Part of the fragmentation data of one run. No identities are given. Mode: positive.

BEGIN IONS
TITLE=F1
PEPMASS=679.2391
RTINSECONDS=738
337.1022 46
338.1085 6
365.1368 100
366.1396 19
397.0309 4
553.0122 4
651.7493 5
END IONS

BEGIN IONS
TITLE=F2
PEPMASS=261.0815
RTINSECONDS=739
113.0590 72
116.9638 62
131.0043 66
132.9724 50
172.9549 59
195.9596 56
196.9167 50
227.1119 75
238.9386 59
255.9255 81
257.9530 100
END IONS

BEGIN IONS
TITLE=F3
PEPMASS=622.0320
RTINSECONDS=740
125.9877 7
141.9876 9
149.0525 6
181.9597 6
190.9708 10
212.9164 8
233.0747 8
241.9426 6
245.9394 10
248.9172 9
285.9626 10
286.9422 9
287.9506 9
355.0326 8
393.9707 9
431.0072 8
434.4635 9
449.9948 7
455.9779 7
467.3895 10
468.6945 8
482.7483 7
517.0535 8
548.3412 8
558.0152 9
571.4669 8
616.6990 7
622.0286 100
END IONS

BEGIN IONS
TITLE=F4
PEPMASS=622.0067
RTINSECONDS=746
133.9501 40
149.0590 33
161.1252 28
206.9653 28
208.9263 29
243.9383 34
244.9308 33
245.9390 29
246.0024 41
247.9021 36
287.9507 33
290.9295 49
314.9131 41
351.9646 49
365.1259 31
372.9581 33
373.9676 31
379.8882 30
386.0566 33
426.9951 30
434.0564 34
478.0107 40
487.8751 34
491.4485 28
514.4623 42
534.7595 34
540.0024 100
577.0623 57
END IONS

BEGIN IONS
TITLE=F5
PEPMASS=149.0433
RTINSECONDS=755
77.0399 15
105.0327 100
108.9650 9
122.0185 5
128.0186 6
END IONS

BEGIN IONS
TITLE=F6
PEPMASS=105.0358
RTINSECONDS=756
77.0382 18
95.0429 9
105.0325 100
END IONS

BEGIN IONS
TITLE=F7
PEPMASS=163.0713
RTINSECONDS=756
100.9678 8
105.0327 100
116.9649 7
118.9987 8
153.0438 16
END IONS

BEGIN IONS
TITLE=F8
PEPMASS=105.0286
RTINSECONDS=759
77.0361 100
95.0448 72
END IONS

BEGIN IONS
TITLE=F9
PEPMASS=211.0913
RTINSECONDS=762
95.0495 5
105.0320 57
106.0376 5
125.9875 5
149.0588 100
150.0624 11
188.8967 4
193.1157 5
END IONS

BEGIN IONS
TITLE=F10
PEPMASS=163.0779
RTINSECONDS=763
77.0348 5
98.9728 6
105.0329 100
109.0622 4
151.0252 6
163.0753 47
END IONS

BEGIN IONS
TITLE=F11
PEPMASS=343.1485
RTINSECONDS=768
105.0333 27
163.0753 100
164.0782 10
END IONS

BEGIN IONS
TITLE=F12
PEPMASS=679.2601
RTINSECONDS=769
337.1011 63
338.1007 5
365.1364 100
366.1429 19
417.1926 4
548.9978 5
617.3397 5
END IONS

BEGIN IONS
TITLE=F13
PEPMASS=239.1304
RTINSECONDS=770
95.0459 8
105.0329 42
106.0332 5
111.1158 5
113.1244 7
149.0576 5
150.0617 8
154.8994 7
163.0233 6
163.0755 100
164.0769 16
177.9820 5
178.9467 4
180.1067 5
182.9922 5
188.9238 9
190.9756 5
193.9927 4
198.0024 8
200.0184 5
211.9221 5
211.9402 9
233.9217 5
234.0286 4
END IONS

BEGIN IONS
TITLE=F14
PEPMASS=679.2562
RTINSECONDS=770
337.1043 44
338.0970 5
349.7198 5
365.1349 100
366.1032 6
366.1403 21
474.8105 4
561.9311 5
END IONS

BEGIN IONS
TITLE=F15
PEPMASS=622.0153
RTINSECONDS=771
80.9473 38
105.0273 44
206.9678 38
227.9291 48
237.0439 42
245.9395 88
248.0044 38
261.1034 60
267.0550 63
269.9420 40
305.1351 50
331.9581 44
371.9870 58
372.9758 71
410.9853 40
411.9706 54
457.9316 40
481.9283 63
485.2992 52
485.4351 48
494.0397 83
508.9013 40
518.7391 63
534.9586 92
540.0060 100
551.0684 46
558.7072 42
589.9803 52
END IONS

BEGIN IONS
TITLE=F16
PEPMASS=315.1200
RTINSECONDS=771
105.0325 12
149.0587 100
150.0635 10
END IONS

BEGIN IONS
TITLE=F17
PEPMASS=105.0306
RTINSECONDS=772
86.3828 10
95.0485 21
105.0333 100
END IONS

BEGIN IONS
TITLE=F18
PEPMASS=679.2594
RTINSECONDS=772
145.0337 5
265.0158 4
335.2032 4
337.1075 69
365.1354 100
366.1368 10
367.1411 12
642.8813 5
END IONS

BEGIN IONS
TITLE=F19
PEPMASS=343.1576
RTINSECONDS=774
105.0323 42
106.0371 11
163.0756 100
164.0788 19
END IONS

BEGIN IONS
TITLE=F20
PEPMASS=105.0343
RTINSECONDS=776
77.0349 11
95.0514 11
100.0194 7
105.0342 100
END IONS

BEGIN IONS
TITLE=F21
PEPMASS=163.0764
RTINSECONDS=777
104.9011 5
105.0308 65
118.0927 6
118.9441 3
134.9695 3
135.9855 3
139.9788 4
163.0752 100
END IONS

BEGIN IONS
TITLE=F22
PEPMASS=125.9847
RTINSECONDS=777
84.9586 100
102.9710 23
116.9694 7
END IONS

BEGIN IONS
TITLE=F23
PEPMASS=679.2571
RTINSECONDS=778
105.0328 7
163.0745 5
336.4113 5
337.1039 58
338.1011 14
365.0676 7
365.1326 100
365.8645 4
366.1372 18
366.8155 4
367.1422 7
554.1220 4
635.7742 4
636.1426 4
649.7393 6
END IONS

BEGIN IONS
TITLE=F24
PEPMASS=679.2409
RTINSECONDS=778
337.1041 71
338.1091 16
339.0963 4
365.1357 100
366.1367 32
367.1395 5
END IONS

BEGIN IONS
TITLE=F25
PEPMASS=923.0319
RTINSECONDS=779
232.9194 9
247.9319 24
248.9165 8
250.9012 9
291.9319 6
299.9249 13
319.9378 12
320.9152 6
321.9275 21
328.9558 6
337.1138 10
342.9167 6
433.9442 12
453.9471 27
454.9403 7
545.9480 8
563.9650 12
565.9609 29
566.9474 6
570.9612 7
657.9706 14
676.9791 6
677.9735 64
678.9418 5
678.9814 11
789.9892 100
790.9867 12
END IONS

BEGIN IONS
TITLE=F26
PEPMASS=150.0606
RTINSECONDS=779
77.0369 4
78.0408 6
90.9026 6
101.9830 4
104.0013 5
105.0316 100
105.9665 9
106.0380 9
107.0824 5
116.9858 8
123.0176 9
126.0284 8
131.9149 6
132.0031 5
140.9482 5
144.9828 6
150.0604 69
END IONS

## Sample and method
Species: Homo sapiens
Mass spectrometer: maXis
Material: feces
Dataset: Danone fermentation study
Accession: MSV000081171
